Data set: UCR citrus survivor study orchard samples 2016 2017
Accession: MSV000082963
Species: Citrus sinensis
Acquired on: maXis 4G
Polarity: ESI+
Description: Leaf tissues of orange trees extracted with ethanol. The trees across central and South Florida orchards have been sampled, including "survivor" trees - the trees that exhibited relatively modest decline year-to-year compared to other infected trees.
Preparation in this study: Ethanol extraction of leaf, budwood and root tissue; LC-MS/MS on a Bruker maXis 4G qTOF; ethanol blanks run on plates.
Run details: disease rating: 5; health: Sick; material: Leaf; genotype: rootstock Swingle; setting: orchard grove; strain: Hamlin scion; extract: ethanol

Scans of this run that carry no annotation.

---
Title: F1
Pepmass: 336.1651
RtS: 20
mz: [174.1129, 336.1672, 128.1067, 156.1018, 334.1404, 175.1128, 202.0757, 334.1112, 116.0681, 177.0354]
y: [1.00, 0.77, 0.21, 0.09, 0.08, 0.06, 0.06, 0.05, 0.04, 0.04]

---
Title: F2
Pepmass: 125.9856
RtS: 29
mz: [84.9585, 111.9943, 120.9799, 102.9716, 96.9990, 125.9827]
y: [1.00, 0.10, 0.09, 0.08, 0.07, 0.05]

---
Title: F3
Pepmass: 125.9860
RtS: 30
mz: [84.9588, 120.0433, 109.0722, 102.9760, 120.9783]
y: [1.00, 0.13, 0.11, 0.10, 0.05]

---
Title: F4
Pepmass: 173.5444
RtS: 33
mz: [171.0420, 162.0362, 150.0138, 128.0243, 161.0446, 137.0283, 172.0282, 124.9934, 158.0502, 159.0006]
y: [1.00, 0.48, 0.13, 0.09, 0.09, 0.09, 0.08, 0.08, 0.06, 0.06]

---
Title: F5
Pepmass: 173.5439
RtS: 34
mz: [171.0408, 162.0330, 150.0160, 115.0219, 160.9953, 142.0403, 171.1726, 153.0313, 162.2030, 133.0183]
y: [1.00, 0.27, 0.14, 0.05, 0.05, 0.05, 0.05, 0.05, 0.05, 0.05]

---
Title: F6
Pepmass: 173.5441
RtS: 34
mz: [171.0411, 162.0385, 159.9353, 132.0007, 162.0182, 97.0289, 148.0449, 150.0151, 140.0235, 145.9970]
y: [1.00, 0.19, 0.06, 0.05, 0.05, 0.05, 0.03, 0.03, 0.03, 0.03]

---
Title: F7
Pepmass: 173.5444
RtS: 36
mz: [171.0404, 162.0358, 128.0235, 141.0416, 162.2083, 156.0414, 115.0015, 91.0575, 124.9718, 97.0279]
y: [1.00, 0.37, 0.10, 0.09, 0.08, 0.06, 0.06, 0.05, 0.05, 0.05]

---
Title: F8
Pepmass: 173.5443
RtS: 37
mz: [171.0400, 162.0371, 150.0137, 148.0334, 162.0047, 113.0141, 85.0264, 164.0471, 142.9997, 91.0408]
y: [1.00, 0.10, 0.09, 0.08, 0.07, 0.06, 0.06, 0.06, 0.06, 0.05]

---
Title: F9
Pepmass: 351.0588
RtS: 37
mz: [203.0218, 160.0758, 351.0612, 349.1275, 263.0473, 221.0322, 142.9988, 341.0788, 191.1159, 333.0297]
y: [1.00, 0.86, 0.65, 0.53, 0.44, 0.40, 0.38, 0.36, 0.36, 0.31]

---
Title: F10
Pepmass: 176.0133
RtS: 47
mz: [106.9947, 145.0279, 129.0251, 163.0282, 171.0150, 157.9548, 149.0192, 158.0087, 108.9925, 140.9564]
y: [1.00, 0.62, 0.45, 0.39, 0.39, 0.38, 0.35, 0.32, 0.31, 0.31]

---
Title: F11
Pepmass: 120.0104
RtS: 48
mz: [96.9940, 120.0112, 78.9831, 93.0713, 115.0072]
y: [1.00, 0.97, 0.68, 0.34, 0.18]

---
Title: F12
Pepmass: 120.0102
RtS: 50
mz: [120.0102, 78.9844, 96.9958, 96.0176, 117.0316, 101.0155, 74.9505, 79.0544]
y: [1.00, 0.21, 0.16, 0.12, 0.12, 0.10, 0.08, 0.08]

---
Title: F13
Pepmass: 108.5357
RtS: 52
mz: [98.5123, 96.0059, 98.0163, 97.5124, 95.0106]
y: [1.00, 0.21, 0.14, 0.12, 0.11]

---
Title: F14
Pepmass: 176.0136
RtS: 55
mz: [158.0036, 176.0105, 173.0142, 149.9988, 122.9446, 151.9360, 125.0025, 156.9683, 136.9481]
y: [1.00, 0.63, 0.40, 0.34, 0.33, 0.29, 0.27, 0.27, 0.14]

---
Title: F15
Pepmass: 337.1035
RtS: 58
mz: [337.1027, 242.9856, 137.0647, 312.8517, 312.9298, 234.0523, 129.1030, 164.0638, 183.0989, 297.0443]
y: [1.00, 0.08, 0.07, 0.07, 0.07, 0.07, 0.06, 0.06, 0.06, 0.06]

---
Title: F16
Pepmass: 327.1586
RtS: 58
mz: [327.1581, 271.0902, 285.1118, 217.0486, 255.0677, 259.0932, 202.0402, 239.0726, 273.1130, 219.9106]
y: [1.00, 0.38, 0.28, 0.17, 0.17, 0.12, 0.10, 0.10, 0.10, 0.09]

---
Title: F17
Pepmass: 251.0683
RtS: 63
mz: [251.0700, 234.9525, 191.0380, 235.1202, 185.0372, 219.0162, 182.0030, 240.0326, 144.9610, 235.9310]
y: [1.00, 0.51, 0.13, 0.12, 0.11, 0.11, 0.10, 0.09, 0.08, 0.08]

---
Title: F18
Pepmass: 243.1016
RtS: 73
mz: [243.1035, 189.0569, 131.0477, 205.0388, 201.1181, 213.0530, 219.0520, 105.0324, 129.1017, 151.1095]
y: [1.00, 0.26, 0.23, 0.13, 0.12, 0.09, 0.09, 0.09, 0.09, 0.09]

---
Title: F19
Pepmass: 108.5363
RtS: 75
mz: [87.0031, 98.0131, 84.9568, 77.9970, 86.0051]
y: [1.00, 0.64, 0.51, 0.44, 0.31]

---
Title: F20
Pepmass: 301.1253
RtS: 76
mz: [301.1236, 259.0999, 121.0649, 187.0738, 123.0514, 163.0355, 285.0201, 233.0647, 128.0443, 231.0865]
y: [1.00, 0.12, 0.07, 0.07, 0.06, 0.06, 0.05, 0.05, 0.05, 0.05]

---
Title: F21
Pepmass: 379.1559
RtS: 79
mz: [379.1555, 220.1184, 377.1303, 151.0399, 127.0380, 129.0539, 182.0348, 234.9859, 302.8808, 377.2862]
y: [1.00, 0.60, 0.21, 0.09, 0.08, 0.07, 0.07, 0.06, 0.06, 0.06]

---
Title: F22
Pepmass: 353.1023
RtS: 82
mz: [105.0165, 145.0475, 85.0271, 127.0372, 217.0498, 249.0578, 231.0540, 177.0505, 145.0257, 87.0070]
y: [1.00, 0.93, 0.66, 0.54, 0.53, 0.49, 0.39, 0.24, 0.23, 0.21]

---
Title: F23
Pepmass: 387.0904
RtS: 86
mz: [387.0874, 177.0538, 145.0253, 178.0578, 209.0811, 219.0149, 277.0270, 105.0346, 212.0759, 333.2512]
y: [1.00, 0.63, 0.22, 0.19, 0.14, 0.12, 0.12, 0.11, 0.11, 0.10]

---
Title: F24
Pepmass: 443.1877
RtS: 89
mz: [443.1882, 441.0988, 441.2001, 262.1394, 121.0667, 381.1773, 145.0499, 179.0005, 372.0487, 247.7337]
y: [1.00, 0.13, 0.12, 0.09, 0.09, 0.08, 0.08, 0.08, 0.08, 0.07]

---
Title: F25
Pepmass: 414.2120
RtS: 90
mz: [414.2130, 174.0745, 396.2070, 130.0856, 412.0944, 121.0634, 308.2277, 152.1054, 412.1594, 85.0273]
y: [1.00, 0.35, 0.27, 0.23, 0.10, 0.09, 0.09, 0.06, 0.06, 0.05]

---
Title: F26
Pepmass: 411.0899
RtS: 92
mz: [411.0913, 174.0754, 409.0753, 130.0851, 162.0576, 396.2059, 233.0253, 177.0530, 136.0593, 112.0740]
y: [1.00, 0.86, 0.74, 0.62, 0.29, 0.28, 0.15, 0.13, 0.11, 0.11]

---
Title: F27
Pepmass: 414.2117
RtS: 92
mz: [414.2100, 174.0751, 130.0853, 396.1998, 112.0743, 167.0695, 121.0684, 177.0542, 149.0582, 159.1131]
y: [1.00, 0.89, 0.43, 0.20, 0.11, 0.05, 0.05, 0.05, 0.05, 0.05]

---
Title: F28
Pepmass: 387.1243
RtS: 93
mz: [177.0537, 387.1298, 145.0273, 178.0584, 385.1160, 321.0806, 385.1479, 107.0476, 117.0282, 246.0924]
y: [1.00, 0.31, 0.22, 0.16, 0.08, 0.06, 0.06, 0.05, 0.05, 0.04]

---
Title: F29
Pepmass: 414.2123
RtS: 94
mz: [414.2124, 174.0768, 281.0986, 177.0543, 130.0845, 136.0614, 162.0401, 121.0665, 112.0754, 412.1918]
y: [1.00, 0.55, 0.51, 0.30, 0.30, 0.30, 0.24, 0.09, 0.08, 0.08]

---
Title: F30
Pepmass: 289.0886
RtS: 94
mz: [289.0882, 285.0131, 243.0499, 211.0114, 287.0817, 229.0833, 231.0462, 272.0014, 274.0692, 158.9996]
y: [1.00, 0.35, 0.29, 0.26, 0.21, 0.20, 0.19, 0.19, 0.18, 0.17]
